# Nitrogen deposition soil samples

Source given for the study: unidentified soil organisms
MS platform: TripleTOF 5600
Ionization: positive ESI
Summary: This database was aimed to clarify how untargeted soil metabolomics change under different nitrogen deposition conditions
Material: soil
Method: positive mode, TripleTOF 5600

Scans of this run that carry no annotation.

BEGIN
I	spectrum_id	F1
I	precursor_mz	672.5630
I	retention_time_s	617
> 81.070 [2%]
> 105.069 [4%]
> 117.071 [2%]
> 165.092 [18%]
> 181.092 [2%]
> 217.126 [4%]
> 258.197 [3%]
> 264.261 [4%]
> 265.245 [4%]
> 271.209 [3%]
> 282.282 [9%]
> 300.287 [9%]
> 326.322 [4%]
> 372.316 [7%]
> 372.335 [15%]
> 373.327 [22%]
> 384.322 [15%]
> 384.339 [2%]
> 385.313 [3%]
> 385.333 [7%]
> 389.357 [5%]
> 390.360 [3%]
> 396.321 [4%]
> 402.348 [2%]
> 402.362 [2%]
> 402.382 [2%]
> 427.338 [2%]
> 429.370 [10%]
> 609.486 [38%]
> 609.520 [10%]
> 618.562 [5%]
> 618.576 [7%]
> 636.591 [52%]
> 637.527 [3%]
> 654.598 [100%]
> 654.640 [17%]
END

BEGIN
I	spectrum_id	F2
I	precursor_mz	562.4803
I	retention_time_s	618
> 111.041 [13%]
> 129.052 [10%]
> 155.073 [19%]
> 173.077 [53%]
> 183.097 [3%]
> 345.149 [73%]
> 545.254 [100%]
> 545.387 [12%]
> 546.255 [24%]
END

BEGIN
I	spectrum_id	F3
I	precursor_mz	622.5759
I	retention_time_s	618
> 80.052 [10%]
> 95.084 [4%]
> 109.100 [9%]
> 135.115 [13%]
> 177.164 [4%]
> 214.251 [8%]
> 339.233 [21%]
> 348.336 [11%]
> 587.436 [14%]
> 587.532 [14%]
> 604.502 [7%]
> 604.529 [28%]
> 604.559 [63%]
> 604.592 [28%]
> 605.509 [85%]
> 605.580 [32%]
> 622.571 [100%]
END

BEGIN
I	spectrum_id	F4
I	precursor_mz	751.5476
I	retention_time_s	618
> 109.102 [7%]
> 283.284 [15%]
> 337.274 [27%]
> 552.497 [12%]
> 553.498 [42%]
> 570.483 [3%]
> 571.508 [74%]
> 588.520 [28%]
> 589.488 [6%]
> 589.522 [100%]
> 589.565 [5%]
> 618.503 [16%]
END

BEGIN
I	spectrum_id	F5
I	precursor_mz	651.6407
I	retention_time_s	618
> 100.111 [10%]
> 352.352 [5%]
> 364.368 [12%]
> 369.381 [21%]
> 369.394 [3%]
> 381.384 [36%]
> 615.541 [5%]
> 616.491 [19%]
> 633.619 [100%]
> 651.637 [35%]
END

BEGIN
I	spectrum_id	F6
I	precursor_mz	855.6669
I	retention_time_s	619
> 255.227 [75%]
> 337.261 [43%]
> 802.621 [100%]
> 837.650 [68%]
> 837.679 [68%]
END

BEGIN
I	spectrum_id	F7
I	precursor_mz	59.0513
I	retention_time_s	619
> 42.012 [11%]
> 43.021 [100%]
> 44.029 [8%]
> 53.008 [6%]
END

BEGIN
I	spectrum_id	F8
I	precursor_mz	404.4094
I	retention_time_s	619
> 41.046 [2%]
> 57.072 [12%]
> 71.087 [7%]
> 75.046 [9%]
> 77.042 [15%]
> 85.104 [5%]
> 89.062 [12%]
> 91.056 [16%]
> 105.070 [28%]
> 107.050 [100%]
> 107.076 [4%]
> 109.063 [5%]
> 119.052 [4%]
> 119.084 [7%]
> 121.067 [21%]
> 129.072 [4%]
> 133.065 [82%]
> 135.080 [18%]
> 145.063 [15%]
> 147.079 [51%]
> 159.080 [15%]
> 163.077 [66%]
> 181.089 [37%]
> 189.093 [14%]
> 207.103 [12%]
> 219.107 [3%]
> 237.150 [24%]
> 263.160 [21%]
> 327.221 [15%]
> 387.394 [7%]
END

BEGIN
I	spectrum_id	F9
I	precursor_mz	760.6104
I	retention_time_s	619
> 355.298 [3%]
> 367.291 [3%]
> 384.326 [30%]
> 401.353 [26%]
> 665.597 [100%]
> 683.606 [17%]
> 701.620 [44%]
> 760.602 [10%]
END

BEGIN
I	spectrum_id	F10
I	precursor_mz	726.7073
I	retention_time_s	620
> 100.112 [5%]
> 276.275 [6%]
> 364.359 [8%]
> 381.384 [35%]
> 546.490 [7%]
> 643.605 [5%]
> 645.625 [100%]
> 648.631 [5%]
> 663.608 [6%]
> 663.632 [14%]
> 663.655 [10%]
> 667.628 [6%]
> 681.650 [70%]
> 708.597 [3%]
END

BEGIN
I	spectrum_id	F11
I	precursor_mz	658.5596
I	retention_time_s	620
> 105.069 [4%]
> 106.074 [3%]
> 117.068 [3%]
> 135.114 [2%]
> 313.296 [2%]
> 358.309 [21%]
> 358.323 [7%]
> 359.313 [31%]
> 375.341 [6%]
> 376.338 [8%]
> 384.326 [15%]
> 385.332 [27%]
> 386.350 [7%]
> 386.364 [3%]
> 401.351 [7%]
> 402.346 [8%]
> 402.366 [6%]
> 402.380 [3%]
> 442.383 [18%]
> 538.509 [3%]
> 610.568 [3%]
> 622.520 [3%]
> 622.566 [5%]
> 640.525 [4%]
> 640.587 [100%]
> 641.578 [5%]
> 641.605 [4%]
END

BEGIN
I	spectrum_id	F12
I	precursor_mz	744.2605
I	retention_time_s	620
> 105.071 [7%]
> 223.077 [6%]
> 252.238 [10%]
> 259.241 [12%]
> 266.999 [14%]
> 276.272 [32%]
> 281.053 [14%]
> 288.247 [11%]
> 297.081 [6%]
> 341.021 [33%]
> 355.070 [65%]
> 366.290 [6%]
> 371.099 [6%]
> 384.323 [25%]
> 386.331 [13%]
> 386.357 [20%]
> 401.348 [15%]
> 403.366 [26%]
> 429.082 [39%]
> 429.101 [19%]
> 445.134 [7%]
> 546.486 [46%]
> 548.504 [8%]
> 552.488 [18%]
> 564.491 [77%]
> 582.512 [8%]
> 667.578 [8%]
> 667.617 [98%]
> 681.611 [8%]
> 685.602 [17%]
> 685.631 [17%]
> 708.621 [11%]
> 726.539 [100%]
> 726.583 [17%]
> 726.625 [9%]
> 744.257 [19%]
END
